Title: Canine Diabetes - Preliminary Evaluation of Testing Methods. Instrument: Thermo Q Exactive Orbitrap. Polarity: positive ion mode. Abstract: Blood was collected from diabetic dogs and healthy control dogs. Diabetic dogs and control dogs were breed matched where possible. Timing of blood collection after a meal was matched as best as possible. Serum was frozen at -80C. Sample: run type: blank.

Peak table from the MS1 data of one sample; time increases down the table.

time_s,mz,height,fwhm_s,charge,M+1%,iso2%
871,85.0759,2.4e5,1,-,-,-
871,87.0553,9.3e4,68,-,-,-
871,102.0656,8.4e4,1,-,-,-
871,185.6263,8.3e4,3,-,-,-
871,271.2258,7.4e4,4,-,-,-
871,273.1837,1.1e5,2,-,-,-
872,262.1429,4.1e5,2,1,14,-
872,114.5176,9.3e4,4,-,-,-
872,253.2154,7.2e4,9,-,-,-
872,336.3096,6.8e4,3,-,-,-
872,111.9864,1.2e5,12,-,-,-
872,92.0060,1.0e5,2,-,-,-
872,341.2652,1.0e5,3,-,-,-
872,111.1428,7.9e4,1,-,-,-
872,91.0083,4.0e5,4,-,-,-
872,70.9909,1.5e5,1,-,-,-
873,570.4565,1.7e5,6,1,33,-
873,90.0085,9.1e4,2,-,-,-
873,207.1738,7.0e4,3,-,-,-
873,221.1529,1.3e5,3,-,-,-
874,70.9909,1.5e5,1,-,-,-
874,92.0062,8.3e4,1,-,-,-
874,91.0083,3.2e5,1,-,-,-
874,468.3886,1.3e5,3,1,34,-
874,239.2363,7.5e4,28,-,-,-
874,114.5177,7.3e4,1,-,-,-
874,283.2624,5.3e5,2,1,20,-
874,177.1130,8.9e4,34,-,-,-
875,89.0081,5.6e5,1,-,-,-
875,78.9987,1.1e5,16,-,-,-
875,102.0657,9.0e4,3,-,-,-
875,101.0114,8.0e4,4,-,-,-
875,91.0273,7.2e4,1,-,-,-
875,92.0060,9.9e4,1,-,-,-
875,183.1012,9.0e4,4,-,-,-
875,131.4938,7.0e4,36,-,-,-
875,343.1529,4.2e5,7,1,19,-
875,92.5031,2.8e5,3,-,-,-
875,360.1796,2.4e5,3,1,29,-
875,99.0137,1.6e5,21,-,-,-
876,91.0083,3.6e5,1,-,-,-
876,443.3333,2.6e5,8,1,31,-
876,92.0062,1.2e5,3,-,-,-
876,114.5176,1.1e5,1,-,-,-
876,339.1568,8.4e4,2,-,-,-
876,113.0704,9.1e4,1,-,-,-
876,239.2000,8.7e4,9,-,-,-
876,112.0489,1.2e5,22,-,-,-
876,111.1423,9.4e4,2,-,-,-
876,110.8975,7.6e4,2,-,-,-
877,526.4303,2.8e5,5,1,31,-
877,91.0083,3.3e5,1,-,-,-
877,114.5172,1.0e5,2,-,-,-
877,125.0960,9.0e4,6,-,-,-
877,102.0657,8.3e4,1,-,-,-
878,91.0080,3.2e5,1,-,-,-
878,273.2054,7.1e4,2,-,-,-
878,91.0275,7.1e4,8,-,-,-
878,403.2469,1.7e5,7,-,-,-
878,131.5745,6.7e4,26,-,-,-
878,114.5178,8.8e4,3,-,-,-
878,443.2393,1.5e5,8,-,-,-
879,424.3623,2.4e5,3,1,29,-
879,111.0536,2.0e5,4,-,-,-
879,102.0658,1.0e5,5,-,-,-
879,161.9802,6.7e4,2,-,-,-
879,429.3178,1.1e5,3,-,-,-
879,91.0083,3.4e5,2,-,-,-
879,70.9910,2.2e5,6,-,-,-
879,88.5089,1.2e5,14,-,-,-
879,101.0115,7.8e4,2,-,-,-
880,92.5031,2.9e5,9,-,-,-
880,92.0061,1.1e5,4,-,-,-
881,92.0061,1.1e5,5,-,-,-
881,148.0867,7.4e4,14,-,-,-
881,482.4040,5.2e5,6,1,30,-
881,465.3774,7.9e4,4,-,-,-
881,176.9524,9.6e4,116,-,-,-
881,89.0081,5.6e5,2,-,-,-
882,487.3595,1.2e5,6,1,39,-
882,212.0524,1.2e5,3,-,-,-
882,197.1895,8.3e4,3,-,-,-
882,313.1424,5.5e5,2,1,22,-
882,335.1244,1.4e5,2,-,-,-
882,91.0541,8.6e4,2,-,-,-
882,119.0601,6.8e4,4,-,-,-
883,297.2395,2.8e5,3,1,24,-
883,275.2573,2.1e5,2,1,22,-
883,70.9910,1.9e5,3,-,-,-
883,208.0688,1.5e5,3,2,28,-
883,299.2573,1.4e5,9,1,28,-
883,201.5511,1.0e5,2,-,-,-
883,110.8966,9.3e4,6,-,-,-
883,207.5705,8.1e4,3,-,-,-
883,198.0168,7.3e4,9,-,-,-
883,209.0689,5.1e5,2,2,26,-
883,301.1401,4.2e5,2,1,17,-
883,230.5797,3.2e5,2,2,26,-
883,210.0663,1.8e5,2,2,31,-
883,190.0494,1.5e5,3,-,-,-
